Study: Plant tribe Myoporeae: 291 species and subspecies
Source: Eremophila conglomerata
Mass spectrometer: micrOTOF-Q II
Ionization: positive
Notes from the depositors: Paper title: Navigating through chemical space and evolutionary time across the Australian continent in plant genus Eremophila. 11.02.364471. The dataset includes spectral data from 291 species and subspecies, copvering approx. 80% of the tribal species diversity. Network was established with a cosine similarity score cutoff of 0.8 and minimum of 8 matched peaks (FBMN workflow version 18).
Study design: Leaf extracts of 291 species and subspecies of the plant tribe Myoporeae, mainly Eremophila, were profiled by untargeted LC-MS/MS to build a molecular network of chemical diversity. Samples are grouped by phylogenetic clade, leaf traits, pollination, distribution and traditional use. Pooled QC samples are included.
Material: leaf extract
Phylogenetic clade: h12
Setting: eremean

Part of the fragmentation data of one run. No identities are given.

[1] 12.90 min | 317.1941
- (81.0693,525)
- (93.0693,142)
- (95.0855,248)
- (105.0700,198)
- (113.0219,142)
- (119.0856,303)
- (121.1013,312)
- (133.1012,165)
- (145.1002,193)
- (157.1014,152)
- (159.1166,361)
- (187.1470,225)
- (189.1627,1000)
- (243.1719,125)

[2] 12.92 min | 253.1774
- (67.0521,52)
- (81.0660,45)
- (149.1562,45)
- (159.1167,46)
- (168.0896,45)
- (169.1015,1000)
- (170.1035,110)
- (182.1099,59)
- (183.1171,110)
- (197.1309,71)
- (211.1458,390)
- (212.1402,107)
- (238.2132,48)

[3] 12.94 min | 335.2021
- (81.0694,172)
- (105.0712,189)
- (109.1013,146)
- (115.0373,116)
- (119.0873,181)
- (121.0983,185)
- (133.0987,101)
- (157.1013,122)
- (159.1158,382)
- (161.1324,1000)
- (162.1382,129)
- (187.1469,121)
- (223.1459,100)
- (225.1705,125)

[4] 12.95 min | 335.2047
- (105.0686,180)
- (107.0841,260)
- (109.0995,166)
- (115.0397,159)
- (119.0853,401)
- (121.0988,259)
- (133.1045,175)
- (159.1151,575)
- (160.1193,151)
- (161.1331,1000)
- (162.1347,179)
- (187.1441,246)
- (189.1647,171)
- (225.1615,206)

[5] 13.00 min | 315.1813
- (81.0710,471)
- (105.0703,366)
- (119.0856,733)
- (121.0993,325)
- (137.0583,295)
- (143.0840,320)
- (145.0984,450)
- (157.1000,685)
- (159.1169,667)
- (187.1453,344)
- (189.1632,1000)
- (211.1466,353)
- (223.1450,527)
- (225.1602,309)

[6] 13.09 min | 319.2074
- (81.0703,877)
- (93.0699,533)
- (95.0853,799)
- (105.0706,371)
- (107.0834,255)
- (109.1001,366)
- (111.0824,269)
- (119.0844,526)
- (121.1007,1000)
- (133.0988,274)
- (145.1000,379)
- (159.1176,402)
- (161.1327,259)
- (189.1646,559)

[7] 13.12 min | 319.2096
- (81.0693,924)
- (93.0697,752)
- (95.0857,1000)
- (105.0684,583)
- (107.0854,441)
- (109.1010,372)
- (111.0799,376)
- (119.0862,517)
- (121.1006,988)
- (145.1016,332)
- (147.1149,354)
- (159.1182,322)
- (189.1642,543)
- (191.1793,351)

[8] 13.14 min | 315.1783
- (81.0689,242)
- (97.0276,854)
- (105.0702,235)
- (119.0821,322)
- (131.0849,240)
- (133.1041,267)
- (145.1002,1000)
- (157.0992,602)
- (159.1164,473)
- (185.1290,233)
- (197.1338,432)
- (215.1438,609)
- (225.1248,377)
- (243.1330,283)

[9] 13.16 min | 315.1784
- (81.0706,230)
- (95.0840,219)
- (97.0285,810)
- (107.0850,232)
- (119.0848,252)
- (121.0655,260)
- (137.0585,220)
- (145.0989,1000)
- (157.1011,448)
- (159.1158,304)
- (197.1306,286)
- (215.1427,662)
- (225.1268,532)
- (243.1369,222)

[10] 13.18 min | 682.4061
- (137.0561,44)
- (279.1805,42)
- (295.1815,40)
- (297.1844,66)
- (315.1944,1000)
- (316.1972,228)
- (317.2067,176)
- (333.2107,213)
- (334.2037,89)
- (334.2522,51)
- (335.2231,245)
- (350.2314,899)
- (351.2354,274)
- (352.2425,34)

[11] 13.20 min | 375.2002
- (67.0540,199)
- (83.0496,625)
- (95.0488,1000)
- (95.0849,158)
- (173.1271,190)
- (175.1424,143)
- (191.1422,177)
- (201.1270,633)
- (202.1265,121)
- (292.2058,114)
- (297.1815,145)
- (302.1824,123)
- (315.1939,407)
- (333.2105,128)

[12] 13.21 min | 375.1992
- (67.0547,254)
- (83.0486,900)
- (84.0515,115)
- (95.0500,1000)
- (113.0987,115)
- (119.0865,117)
- (133.1006,151)
- (175.1453,144)
- (191.1422,233)
- (201.1255,551)
- (203.1409,115)
- (253.3145,110)
- (297.1859,194)
- (315.1934,391)

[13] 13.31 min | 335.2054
- (81.0688,194)
- (107.0847,181)
- (121.1007,191)
- (139.0737,272)
- (147.1161,192)
- (159.1155,322)
- (181.0892,294)
- (187.1473,260)
- (189.1607,181)
- (271.2075,202)
- (289.2155,1000)
- (290.2220,229)
- (299.1985,267)
- (317.2074,452)

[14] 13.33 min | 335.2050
- (69.0332,164)
- (115.0375,147)
- (121.1027,167)
- (133.1000,201)
- (145.1001,162)
- (161.1307,149)
- (181.0879,230)
- (187.1458,220)
- (189.1591,175)
- (271.2049,240)
- (289.2156,1000)
- (290.2172,204)
- (299.1966,332)
- (317.2100,569)

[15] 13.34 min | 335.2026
- (93.0709,255)
- (95.0843,203)
- (107.0863,197)
- (123.1147,165)
- (133.0982,173)
- (181.0838,162)
- (187.1480,256)
- (201.1591,175)
- (225.1592,176)
- (271.2025,179)
- (289.2153,1000)
- (290.2144,257)
- (299.2021,203)
- (317.2123,315)

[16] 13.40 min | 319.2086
- (81.0700,993)
- (93.0705,595)
- (95.0861,968)
- (105.0692,484)
- (109.0988,448)
- (119.0847,810)
- (121.1020,859)
- (139.0756,510)
- (145.1030,495)
- (147.1134,404)
- (159.1169,771)
- (189.1628,1000)
- (209.1323,448)
- (223.1465,568)

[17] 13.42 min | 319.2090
- (81.0690,1000)
- (93.0695,555)
- (95.0852,826)
- (105.0700,377)
- (111.0799,281)
- (119.0847,392)
- (121.1004,742)
- (133.1006,396)
- (145.1023,358)
- (159.1170,638)
- (161.1324,340)
- (189.1630,768)
- (209.1324,429)
- (223.1472,313)

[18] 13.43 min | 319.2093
- (81.0687,834)
- (93.0702,906)
- (95.0853,1000)
- (105.0700,491)
- (107.0831,401)
- (109.1002,421)
- (111.0806,401)
- (119.0854,445)
- (121.1006,856)
- (133.0979,332)
- (145.1004,316)
- (159.1155,519)
- (189.1643,713)
- (191.1779,364)

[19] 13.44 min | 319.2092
- (81.0695,826)
- (93.0694,626)
- (95.0853,1000)
- (105.0692,356)
- (107.0866,242)
- (109.1008,355)
- (111.0795,419)
- (119.0860,386)
- (121.1004,746)
- (145.0986,258)
- (159.1158,276)
- (161.1332,339)
- (189.1613,616)
- (191.1801,344)

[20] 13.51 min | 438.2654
- (95.0853,428)
- (111.0810,208)
- (119.0865,194)
- (121.0999,289)
- (139.0729,291)
- (147.1149,182)
- (159.1140,421)
- (161.1325,230)
- (189.1641,450)
- (191.1776,279)
- (211.1468,352)
- (263.1806,179)
- (281.1865,251)
- (301.2150,1000)

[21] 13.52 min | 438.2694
- (81.0693,301)
- (95.0839,431)
- (121.0999,319)
- (139.0749,335)
- (161.1322,323)
- (189.1628,707)
- (191.1819,272)
- (201.1630,255)
- (211.1459,550)
- (253.1896,380)
- (263.1817,448)
- (281.1883,436)
- (282.1908,266)
- (301.2134,1000)

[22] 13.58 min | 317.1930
- (81.0692,754)
- (93.0701,667)
- (95.0855,1000)
- (105.0690,432)
- (107.0863,305)
- (109.1017,432)
- (111.0789,358)
- (119.0861,479)
- (121.1014,727)
- (145.1010,479)
- (159.1169,519)
- (187.1468,301)
- (189.1630,649)
- (191.1777,367)

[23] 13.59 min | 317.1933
- (81.0695,769)
- (93.0693,743)
- (95.0857,1000)
- (105.0698,450)
- (107.0847,301)
- (109.1001,409)
- (111.0804,432)
- (119.0848,579)
- (121.0999,762)
- (145.1000,431)
- (147.1163,303)
- (159.1147,588)
- (161.1318,388)
- (189.1627,835)

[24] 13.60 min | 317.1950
- (81.0695,936)
- (93.0703,670)
- (95.0854,1000)
- (105.0687,430)
- (111.0791,391)
- (119.0852,662)
- (121.1008,733)
- (145.0992,511)
- (159.1163,655)
- (161.1336,381)
- (189.1645,690)
- (211.1469,408)
- (223.1461,373)
- (225.1254,373)

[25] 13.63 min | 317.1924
- (81.0694,876)
- (93.0692,556)
- (95.0853,654)
- (109.0988,333)
- (119.0859,687)
- (121.1006,527)
- (137.0593,420)
- (145.1014,478)
- (159.1160,1000)
- (169.0999,372)
- (189.1627,829)
- (211.1461,458)
- (225.1249,346)
- (253.1942,361)

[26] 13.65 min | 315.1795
- (81.0702,577)
- (95.0855,383)
- (105.0691,386)
- (119.0850,690)
- (137.0582,1000)
- (145.1007,760)
- (157.1005,559)
- (159.1161,957)
- (169.1015,418)
- (187.1475,616)
- (189.1623,506)
- (211.1476,604)
- (225.1260,396)
- (253.1967,443)

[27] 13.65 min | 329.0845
- (79.0571,534)
- (93.0672,409)
- (97.0656,358)
- (121.0629,369)
- (133.0629,471)
- (137.0602,494)
- (143.0886,409)
- (157.0991,381)
- (213.0834,403)
- (243.1518,415)
- (255.1609,369)
- (285.2364,358)
- (313.0706,887)
- (314.0768,1000)

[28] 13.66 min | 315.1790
- (81.0693,829)
- (95.0858,343)
- (119.0868,809)
- (137.0595,988)
- (145.0995,622)
- (157.1000,762)
- (159.1171,1000)
- (169.1004,753)
- (187.1474,642)
- (189.1655,518)
- (211.1463,435)
- (225.1590,356)
- (251.1777,400)
- (253.1933,380)

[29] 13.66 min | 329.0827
- (93.0677,534)
- (109.0655,391)
- (111.0563,397)
- (123.0770,404)
- (133.0975,384)
- (137.0579,534)
- (173.1013,548)
- (227.1388,493)
- (284.1690,432)
- (285.0801,384)
- (285.1478,479)
- (285.2053,452)
- (313.0714,1000)
- (314.0765,589)

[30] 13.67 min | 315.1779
- (81.0691,746)
- (95.0862,491)
- (119.0870,706)
- (137.0599,759)
- (145.0997,829)
- (157.1008,673)
- (159.1147,1000)
- (169.0991,411)
- (187.1461,813)
- (189.1614,525)
- (197.1291,387)
- (211.1433,438)
- (223.1484,454)
- (225.1252,407)

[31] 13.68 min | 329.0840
- (109.0225,303)
- (119.0853,376)
- (133.0971,362)
- (137.0590,450)
- (157.1272,335)
- (159.1154,390)
- (203.1524,307)
- (211.1007,284)
- (217.1386,298)
- (277.1771,266)
- (313.0684,1000)
- (313.1153,413)
- (314.0774,840)
- (315.0933,284)

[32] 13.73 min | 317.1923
- (81.0698,1000)
- (93.0698,580)
- (95.0838,996)
- (105.0689,408)
- (109.1016,450)
- (119.0857,549)
- (121.1013,711)
- (133.1006,326)
- (145.0986,379)
- (147.1176,333)
- (159.1157,557)
- (161.1319,486)
- (187.1434,325)
- (189.1665,702)

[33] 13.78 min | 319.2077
- (81.0700,751)
- (83.0496,210)
- (93.0700,632)
- (95.0857,1000)
- (105.0688,375)
- (109.1005,379)
- (111.0805,421)
- (119.0848,439)
- (121.1010,741)
- (145.1020,210)
- (147.1169,244)
- (161.1323,315)
- (189.1632,394)
- (191.1785,338)

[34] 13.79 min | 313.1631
- (137.0595,110)
- (145.1007,74)
- (159.1161,143)
- (173.0916,66)
- (175.1105,94)
- (185.1003,74)
- (215.1412,75)
- (227.1409,167)
- (239.1424,78)
- (267.1723,1000)
- (268.1762,279)
- (269.1829,159)
- (277.1586,67)
- (295.1721,223)

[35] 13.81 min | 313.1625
- (95.0837,82)
- (137.0579,93)
- (145.1032,55)
- (157.1008,64)
- (175.1092,130)
- (185.1260,54)
- (207.1162,52)
- (213.1250,52)
- (225.1273,78)
- (239.1467,79)
- (267.1720,1000)
- (268.1755,212)
- (277.1558,63)
- (295.1676,173)

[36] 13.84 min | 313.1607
- (113.0237,132)
- (121.0978,136)
- (137.0629,126)
- (145.1000,180)
- (157.0986,186)
- (159.1148,150)
- (209.1357,122)
- (215.1378,130)
- (223.1194,167)
- (227.1470,164)
- (239.1366,207)
- (267.1762,1000)
- (268.1835,316)
- (277.1558,125)

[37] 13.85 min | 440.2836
- (121.1002,243)
- (139.0771,247)
- (159.1146,504)
- (189.1629,1000)
- (190.1652,205)
- (195.1166,167)
- (209.1305,722)
- (223.1507,316)
- (265.1942,763)
- (266.2014,240)
- (283.2047,589)
- (284.2130,163)
- (301.2118,661)
- (302.2134,152)

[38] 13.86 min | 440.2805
- (121.1016,163)
- (139.0749,262)
- (159.1169,639)
- (189.1628,1000)
- (190.1643,238)
- (209.1309,742)
- (210.1380,158)
- (223.1517,250)
- (265.1971,623)
- (266.2019,125)
- (283.2053,614)
- (284.2045,184)
- (301.2194,399)
- (302.2193,128)

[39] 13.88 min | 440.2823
- (95.0844,122)
- (139.0765,209)
- (145.1008,122)
- (159.1157,508)
- (189.1632,1000)
- (190.1642,157)
- (209.1321,531)
- (223.1464,297)
- (265.1933,731)
- (283.2036,646)
- (284.2076,238)
- (301.2129,455)
- (302.2171,186)
- (319.2339,180)

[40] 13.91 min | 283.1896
- (169.0984,230)
- (183.1136,90)
- (194.1126,135)
- (195.1159,374)
- (196.1198,85)
- (208.1213,85)
- (209.1305,1000)
- (210.1376,155)
- (213.1609,80)
- (223.1495,600)
- (224.1451,145)
- (225.1616,131)
- (227.1365,132)
- (265.1906,173)

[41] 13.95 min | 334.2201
- (121.0981,140)
- (145.1029,205)
- (159.1175,275)
- (211.1474,220)
- (223.1492,210)
- (225.1280,217)
- (239.1421,1000)
- (240.1464,199)
- (253.1935,544)
- (263.1771,383)
- (281.1925,624)
- (282.1940,140)
- (299.1992,322)
- (300.2029,139)

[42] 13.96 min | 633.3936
- (159.1170,29)
- (211.1472,76)
- (225.1273,29)
- (253.1919,161)
- (254.1996,43)
- (263.1808,149)
- (263.2314,30)
- (264.1779,73)
- (281.1889,245)
- (282.1924,52)
- (299.2020,1000)
- (300.2033,208)
- (301.2114,37)
- (317.1980,26)

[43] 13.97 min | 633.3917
- (157.1006,28)
- (211.1467,51)
- (239.1375,36)
- (253.1935,179)
- (254.1993,44)
- (263.1805,145)
- (264.1762,31)
- (281.1900,269)
- (282.1929,63)
- (299.1997,1000)
- (300.2035,148)
- (301.2123,38)

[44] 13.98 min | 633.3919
- (211.1497,59)
- (223.1484,24)
- (253.1928,173)
- (254.1982,45)
- (263.1786,153)
- (264.1777,25)
- (281.1890,268)
- (282.1915,72)
- (299.1989,1000)
- (300.2027,211)
- (301.2144,24)

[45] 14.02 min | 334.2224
- (81.0702,172)
- (145.1044,148)
- (159.1183,229)
- (169.1003,154)
- (211.1459,324)
- (223.1473,185)
- (225.1277,294)
- (239.1423,1000)
- (253.1927,431)
- (254.2001,166)
- (263.1780,404)
- (281.1875,521)
- (282.1845,165)
- (299.2014,412)

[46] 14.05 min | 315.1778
- (81.0694,265)
- (109.1015,286)
- (157.1000,458)
- (159.1157,359)
- (161.0937,616)
- (171.0800,403)
- (175.1106,759)
- (185.1313,304)
- (195.1129,315)
- (199.1472,314)
- (213.1265,1000)
- (225.1268,359)
- (279.1759,264)
- (297.1839,427)

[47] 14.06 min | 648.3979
- (159.1296,52)
- (297.1802,101)
- (299.1967,1000)
- (300.2006,177)
- (300.2850,74)
- (313.2245,55)
- (315.1919,690)
- (316.2023,196)
- (332.2188,514)
- (333.2232,87)
- (333.2873,90)
- (334.2364,208)
- (335.2428,123)
- (337.1693,63)

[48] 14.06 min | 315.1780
- (95.0856,313)
- (135.0795,361)
- (157.0996,439)
- (161.0957,529)
- (171.0799,521)
- (175.1121,634)
- (185.1315,310)
- (195.1151,316)
- (199.1485,419)
- (213.1272,1000)
- (225.1271,270)
- (227.1406,462)
- (269.1931,258)
- (297.1848,360)

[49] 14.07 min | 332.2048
- (81.0701,227)
- (159.1149,218)
- (161.0957,286)
- (175.1107,438)
- (199.1467,482)
- (213.1264,626)
- (225.1295,267)
- (227.1454,253)
- (239.1406,256)
- (255.1745,312)
- (269.1897,517)
- (279.1701,372)
- (297.1837,1000)
- (315.1974,946)

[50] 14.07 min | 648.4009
- (191.1397,70)
- (251.2032,68)
- (281.1725,69)
- (299.2002,469)
- (300.2012,161)
- (315.1961,1000)
- (316.1979,394)
- (316.2859,72)
- (317.1949,88)
- (332.2212,579)
- (333.2215,213)
- (334.2374,188)
- (335.2431,65)
- (337.1741,138)

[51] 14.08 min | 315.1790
- (135.0787,442)
- (157.1008,322)
- (161.0956,546)
- (171.0793,394)
- (175.1107,715)
- (185.0968,265)
- (185.1297,273)
- (195.1168,296)
- (199.1438,354)
- (213.1273,1000)
- (225.1254,425)
- (227.1413,303)
- (269.1895,275)
- (297.1826,298)

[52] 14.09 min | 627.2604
- (297.1808,325)
- (315.1949,1000)
- (316.2091,222)
- (445.3098,147)

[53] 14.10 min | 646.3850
- (119.0847,46)
- (159.1337,65)
- (197.0919,48)
- (279.1776,64)
- (299.1985,285)
- (300.2115,53)
- (315.1931,1000)
- (316.1960,213)
- (317.2070,62)
- (317.2412,75)
- (332.2226,494)
- (333.2217,191)
- (334.2275,61)
- (558.3425,52)

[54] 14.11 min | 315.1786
- (135.0812,328)
- (145.0990,363)
- (157.1006,336)
- (161.0959,542)
- (171.0820,396)
- (175.1103,782)
- (185.0929,311)
- (195.1157,387)
- (199.1477,550)
- (213.1274,1000)
- (223.1465,316)
- (225.1262,324)
- (269.1920,306)
- (297.1850,403)

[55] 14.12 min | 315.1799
- (135.0804,303)
- (145.1038,285)
- (157.0999,608)
- (161.0966,443)
- (171.0795,318)
- (175.1098,702)
- (185.0971,312)
- (185.1308,343)
- (199.1461,384)
- (213.1278,1000)
- (225.1273,317)
- (227.1399,376)
- (227.1754,382)
- (297.1851,335)

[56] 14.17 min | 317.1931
- (81.0695,640)
- (93.0701,672)
- (95.0863,1000)
- (107.0846,642)
- (119.0869,660)
- (121.0992,760)
- (133.0979,494)
- (135.0816,469)
- (145.1013,672)
- (157.1017,399)
- (159.1153,587)
- (161.0935,459)
- (161.1312,594)
- (187.1470,427)

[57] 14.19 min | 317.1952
- (81.0695,489)
- (93.0706,688)
- (95.0855,1000)
- (105.0698,520)
- (107.0852,524)
- (119.0851,547)
- (121.1010,779)
- (133.0987,605)
- (135.0790,523)
- (145.0982,663)
- (159.1144,812)
- (161.1317,430)
- (175.1124,349)
- (187.1479,445)

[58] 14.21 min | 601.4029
- (121.1043,114)
- (159.1170,133)
- (203.1740,107)
- (211.1425,201)
- (253.1920,241)
- (281.1881,264)
- (283.2087,174)
- (285.2179,139)
- (287.2040,134)
- (299.2018,275)
- (301.2131,1000)
- (302.2155,236)
- (303.2274,172)
- (315.2289,118)

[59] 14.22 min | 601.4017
- (187.1456,314)
- (203.1763,234)
- (211.1488,230)
- (253.1961,309)
- (263.1729,321)
- (281.1889,646)
- (282.1950,177)
- (283.2047,206)
- (285.2185,178)
- (287.1992,161)
- (299.2020,529)
- (301.2135,1000)
- (302.2180,301)
- (583.4028,163)

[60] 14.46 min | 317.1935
- (81.0694,938)
- (95.0865,798)
- (105.0691,497)
- (119.0850,683)
- (121.1014,770)
- (137.0588,558)
- (145.1018,695)
- (159.1165,939)
- (169.1010,666)
- (189.1624,1000)
- (211.1488,577)
- (225.1264,767)
- (253.1941,505)
- (263.1796,519)
